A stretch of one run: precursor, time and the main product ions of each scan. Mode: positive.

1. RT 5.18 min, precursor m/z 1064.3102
341.183 100
244.130 26
342.188 18
173.129 9
302.174 7
201.125 7
488.252 7
245.131 5
526.271 5
395.232 5

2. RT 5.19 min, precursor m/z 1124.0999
475.222 100
583.324 89
227.103 52
326.170 41
1057.535 35
584.326 33
638.352 33
455.264 26
476.224 26
296.197 22

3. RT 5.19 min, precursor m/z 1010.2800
640.365 100
392.193 69
323.169 44
410.203 39
491.261 36
641.367 34
120.080 27
821.416 23
187.107 22
526.270 21

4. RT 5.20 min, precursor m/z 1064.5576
341.182 100
244.129 24
342.185 18
173.129 10
201.124 8
583.324 7
245.120 7
475.221 5
227.103 5
120.080 4

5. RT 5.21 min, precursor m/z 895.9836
364.234 100
251.151 97
640.366 55
392.193 53
120.080 39
410.203 33
323.171 30
491.260 20
341.181 20
295.139 18

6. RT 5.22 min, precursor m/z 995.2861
583.320 100
475.220 95
227.101 74
326.169 49
638.349 43
213.159 40
455.261 38
584.324 36
249.124 35
296.194 34

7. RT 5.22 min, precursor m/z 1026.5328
300.190 100
201.122 80
173.127 32
475.219 31
463.254 23
301.194 18
340.158 18
227.100 14
326.168 12
583.320 11

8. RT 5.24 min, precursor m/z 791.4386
227.101 100
491.245 58
326.168 46
199.106 33
265.152 24
472.786 17
776.474 16
492.248 15
166.085 14
217.132 13

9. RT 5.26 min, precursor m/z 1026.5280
300.189 100
201.121 85
173.127 37
475.219 32
463.252 24
340.157 18
301.192 16
217.131 13
136.074 12
638.347 12

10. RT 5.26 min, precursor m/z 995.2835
583.319 100
475.219 95
227.100 61
326.168 46
638.343 43
455.261 40
213.158 37
296.193 28
584.325 28
199.106 25

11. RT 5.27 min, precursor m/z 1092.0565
341.180 100
244.127 24
342.181 18
413.203 8
526.270 6
395.191 6
488.247 6
245.130 5
120.079 4
296.158 3

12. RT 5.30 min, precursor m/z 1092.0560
341.179 100
244.127 27
342.181 18
413.200 8
526.271 7
395.190 6
120.079 5
395.226 5
245.129 5
488.246 5

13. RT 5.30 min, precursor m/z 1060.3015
392.189 100
491.255 83
840.478 77
341.179 73
410.201 70
323.168 54
219.134 48
332.217 45
120.080 40
841.479 33

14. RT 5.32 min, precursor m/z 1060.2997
392.188 100
323.169 66
410.199 59
840.476 59
491.257 54
341.178 42
219.133 38
332.215 34
821.405 32
708.322 31

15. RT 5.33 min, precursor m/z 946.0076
364.233 100
251.148 87
392.191 55
120.079 33
840.474 28
410.201 27
323.167 25
583.319 25
245.114 24
491.259 24

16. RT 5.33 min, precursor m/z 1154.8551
475.219 100
583.319 69
326.169 41
227.102 41
1057.530 39
476.223 30
638.347 29
584.323 29
836.407 27
1058.540 27

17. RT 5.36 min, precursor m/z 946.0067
251.148 100
364.232 81
392.189 53
219.132 31
491.256 29
410.200 26
120.079 25
323.168 24
840.473 20
365.236 18

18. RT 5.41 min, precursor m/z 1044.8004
583.319 100
475.218 88
411.222 80
227.101 72
326.171 56
340.158 42
383.227 42
455.260 42
638.347 41
574.283 40

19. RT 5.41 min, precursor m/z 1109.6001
457.261 100
583.319 62
227.101 57
326.170 43
728.389 38
638.344 37
1039.570 30
455.264 27
340.160 27
891.449 26

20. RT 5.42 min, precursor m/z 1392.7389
475.218 100
583.320 57
1057.532 39
326.170 35
638.347 26
1032.600 25
1058.533 23
476.222 20
227.100 20
455.262 17

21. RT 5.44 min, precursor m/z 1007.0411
475.218 100
583.320 83
227.100 60
300.189 47
326.169 46
340.160 45
455.262 37
638.345 34
584.326 30
201.120 30

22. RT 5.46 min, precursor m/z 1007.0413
475.218 100
583.319 80
227.101 57
300.189 54
326.168 50
340.157 45
455.261 35
201.121 34
453.243 31
249.125 30

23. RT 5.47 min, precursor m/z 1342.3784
475.219 100
583.320 60
1057.530 37
326.168 31
227.100 29
1032.604 23
476.221 23
1058.535 21
638.346 21
584.323 19

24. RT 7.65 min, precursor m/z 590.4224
184.072 100
291.229 12
89.059 8
133.082 7
177.110 6
185.074 6
125.000 5
247.208 5
121.062 5

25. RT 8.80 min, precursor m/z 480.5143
480.512 100
365.105 20
256.272 5

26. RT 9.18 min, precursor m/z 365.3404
149.020 100
109.101 98
203.053 79
347.095 77

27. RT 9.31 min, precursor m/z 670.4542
670.453 100
365.105 10
622.024 5
563.379 5

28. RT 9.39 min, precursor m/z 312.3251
312.325 100
88.076 12

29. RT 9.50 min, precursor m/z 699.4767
699.475 100
184.073 48
365.103 9
447.296 6

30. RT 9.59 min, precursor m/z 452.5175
452.518 100
449.324 5

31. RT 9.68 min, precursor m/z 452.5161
452.519 100
184.071 7
264.274 5

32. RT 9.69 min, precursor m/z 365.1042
365.105 100
347.096 6

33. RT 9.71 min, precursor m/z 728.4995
728.494 100
184.071 9
365.102 8
447.284 4
505.327 3

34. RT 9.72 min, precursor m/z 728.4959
728.492 100
184.072 13
365.103 10
505.333 5
621.413 4

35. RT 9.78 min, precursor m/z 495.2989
495.300 100
492.557 1

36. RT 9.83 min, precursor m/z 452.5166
452.520 100

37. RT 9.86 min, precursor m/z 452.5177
452.517 100
228.272 3

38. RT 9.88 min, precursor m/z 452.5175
452.518 100

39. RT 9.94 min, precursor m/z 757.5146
757.515 100
184.072 74
365.104 7
389.252 6
756.010 5
185.073 4
563.368 4
184.030 3
505.334 3
313.200 3

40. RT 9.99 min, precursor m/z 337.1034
88.074 100
337.104 45

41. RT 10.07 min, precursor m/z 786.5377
184.073 100
786.535 72
185.076 10
783.571 5
117.091 5
603.533 5
645.583 5
365.103 4
784.585 4
175.133 3

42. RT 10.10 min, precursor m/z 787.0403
787.038 100
184.072 79
785.531 35
185.074 9
447.294 6
186.123 5
505.339 4
389.254 4
117.091 4
646.579 4

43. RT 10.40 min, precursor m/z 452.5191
452.521 100

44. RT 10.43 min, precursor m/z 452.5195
452.518 100
436.490 4

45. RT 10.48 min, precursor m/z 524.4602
522.596 100
197.131 26
253.194 22
145.100 22
157.100 18
183.115 15
144.091 14
132.094 13
143.085 13
171.115 11

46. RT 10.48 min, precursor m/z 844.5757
844.578 100
447.298 5
843.062 4
842.565 4
563.370 4
621.420 4
184.070 4
505.335 3
619.390 3
795.541 3

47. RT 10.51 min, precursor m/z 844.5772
844.576 100
842.562 6
843.072 5
679.460 5
563.376 4
447.289 4
389.251 3
621.418 3
117.091 3
505.332 3

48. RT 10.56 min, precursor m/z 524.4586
253.195 100
197.131 84
522.597 77
145.100 77
157.101 64
183.116 52
144.093 51
171.116 44
268.218 42
132.093 34

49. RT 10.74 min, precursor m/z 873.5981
873.601 100
186.121 5
117.090 5
621.416 5
679.458 4
233.175 4
563.374 4
506.338 3
505.328 3
99.081 3

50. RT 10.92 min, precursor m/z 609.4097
609.413 100
236.232 10
297.291 8
327.337 6
607.527 6
299.306 6

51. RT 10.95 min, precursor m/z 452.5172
452.520 100
254.280 4

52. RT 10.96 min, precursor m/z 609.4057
609.411 100
389.250 8

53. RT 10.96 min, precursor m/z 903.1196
903.122 100
901.602 9
679.458 6
737.502 4
795.546 4
621.416 4
186.126 4
175.133 4
599.496 3
117.091 3

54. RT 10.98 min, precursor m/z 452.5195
452.518 100
187.035 3

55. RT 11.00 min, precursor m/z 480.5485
480.547 100

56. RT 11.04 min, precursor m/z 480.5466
480.549 100
254.288 10

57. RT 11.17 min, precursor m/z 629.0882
629.092 100
351.224 3
447.297 3

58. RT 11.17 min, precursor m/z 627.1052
624.030 100
625.038 18
389.251 15
467.313 13
380.250 12
371.240 12
621.412 11
542.012 10
563.378 10
505.342 9

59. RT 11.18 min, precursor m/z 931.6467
931.639 100
599.501 14
337.166 10
600.506 7
157.122 5
737.496 4
563.378 4
175.129 4
339.164 4
447.293 4

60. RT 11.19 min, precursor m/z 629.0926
629.093 100
447.287 6
505.337 5
563.383 5
506.336 4
621.417 4

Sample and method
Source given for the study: food metagenome
MS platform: maXis
Preparation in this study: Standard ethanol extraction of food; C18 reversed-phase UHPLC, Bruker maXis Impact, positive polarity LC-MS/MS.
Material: Sour_cream
Extract: ethanol
Method: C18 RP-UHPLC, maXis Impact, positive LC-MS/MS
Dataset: GFOP - Food - Plate13 complex
